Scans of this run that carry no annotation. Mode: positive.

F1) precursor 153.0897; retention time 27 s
 m/z (Th)    I(rel)
   79.055       144
   81.070       342
   82.053      1255
   83.049       145
   83.061       392
   83.086       110
   84.068       131
   93.070       186
   94.053       568
   95.086       343
   97.065       110
  107.086       157
  109.065       127
  109.101       187
  110.071     10000
  111.056       128
  111.080      1958
  123.079       695
  124.087       473
  126.042      1165
  135.080       215
  135.117       155
  153.091       531

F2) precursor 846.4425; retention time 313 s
 m/z (Th)    I(rel)
   83.049       113
   85.028       111
   91.054       155
  107.086       476
  111.044       182
  119.086     10000
  120.089       938
  129.055       334
  133.065       188
  135.080      2991
  136.084       300
  147.065       283
  281.138       521
  415.211      1780
  416.215       486

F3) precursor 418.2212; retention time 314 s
 m/z (Th)    I(rel)
   91.054       299
   92.057       123
  107.085       267
  108.089       179
  119.086     10000
  120.089      7188
  121.092      1947
  122.095       127
  133.065       144
  134.068       105
  135.080       522
  136.084       383
  137.086       117

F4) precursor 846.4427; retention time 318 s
 m/z (Th)    I(rel)
   85.028       102
   91.054       150
  107.085       498
  111.044       183
  119.086     10000
  120.089       972
  129.055       323
  133.065       182
  135.080      3057
  136.084       296
  147.065       264
  281.138       556
  282.141       103
  415.211      1697
  416.215       538

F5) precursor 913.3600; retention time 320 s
 m/z (Th)    I(rel)
   98.970       132
   98.976       599
  116.980       136
  116.987       526
  119.087       182
  134.997       337
  143.002      1732
  161.012      1865
  185.012      1858
  203.023       668
  251.059       839
  252.065       146
  259.068       568
  269.072       138
  277.074      1086
  295.089       566
  337.098       136
  365.091       634
  437.199       310
  438.201       132
  453.158      1108
  454.171       405
  471.170      2197
  472.181       420
  489.184       332
  499.164     10000
  500.168      3296
  501.178       171

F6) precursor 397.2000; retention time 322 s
 m/z (Th)    I(rel)
   80.948       464
  119.086     10000
  120.090      1775
  129.056       605
  176.786       327
  184.076       408
  194.938      1514
  251.790       317
  262.927      1384
  264.270       435
  379.313      4102
  380.322       807

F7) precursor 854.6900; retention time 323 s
 m/z (Th)    I(rel)
   86.096      1022
  125.001       450
  184.051       294
  184.073     10000
  185.077       524
  437.193       693
  438.197      1215
  439.200      1230
  440.202       653

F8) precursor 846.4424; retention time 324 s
 m/z (Th)    I(rel)
   76.098       163
  107.086       276
  119.086     10000
  120.090      1061
  135.080      2637
  147.066       179
  160.971       149
  184.075       204
  281.140       331
  415.219      1660
  416.221       298
  588.531       188

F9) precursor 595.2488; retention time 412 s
 m/z (Th)    I(rel)
   85.034       158
   90.977       200
   91.058       625
   95.087       145
  183.180       153
  217.085       160
  282.282       336
  283.264       323
  285.013       281
  300.291       330
  301.295       175
  340.359       505
  349.772       189
  357.074       243
  386.440       185
  421.758       171
  595.249     10000

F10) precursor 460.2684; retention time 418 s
 m/z (Th)    I(rel)
   77.956       188
   80.948       223
   90.977       299
  107.087       402
  119.086     10000
  120.090      1024
  120.988       359
  129.055       242
  129.989      1046
  133.079       230
  135.080      3127
  135.110       259
  162.833       228
  167.961       201
  281.141       270
  332.848       232
  416.216       293

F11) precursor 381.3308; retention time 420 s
 m/z (Th)    I(rel)
   81.071       208
   90.978       141
  127.884        99
  129.048      1355
  131.029       185
  143.083       132
  145.043      1675
  189.206       101
  201.059        98
  363.325       462
  364.327       233
  365.304       223
  366.306       175
  376.776       112
  381.330     10000

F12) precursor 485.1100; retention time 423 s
 m/z (Th)    I(rel)
  176.836       183
  184.076       230
  275.869       206
  287.756       205
  437.503       236
  467.359       216
  485.113     10000

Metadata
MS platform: Q Exactive
Preparation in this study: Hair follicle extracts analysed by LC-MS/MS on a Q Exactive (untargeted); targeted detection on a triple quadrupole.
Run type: standard
Title: hair follicles propimycin detection
Keywords: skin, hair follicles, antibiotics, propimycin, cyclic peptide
